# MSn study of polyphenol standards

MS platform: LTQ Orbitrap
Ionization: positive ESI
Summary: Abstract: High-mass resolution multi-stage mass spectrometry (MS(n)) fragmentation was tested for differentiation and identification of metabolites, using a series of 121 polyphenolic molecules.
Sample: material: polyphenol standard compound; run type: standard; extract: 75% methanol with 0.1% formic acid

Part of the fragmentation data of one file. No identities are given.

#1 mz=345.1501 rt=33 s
mz, relative abundance
239.0887, 999
226.2162, 313
327.2009, 247
241.2352, 163
313.0340, 78
328.2046, 69
240.2317, 56
217.1043, 33
317.0649, 33
283.2631, 31
271.1142, 30
197.0784, 27
326.3051, 20
242.2392, 17
256.1219, 13
301.0971, 11
283.2815, 11
313.1631, 11
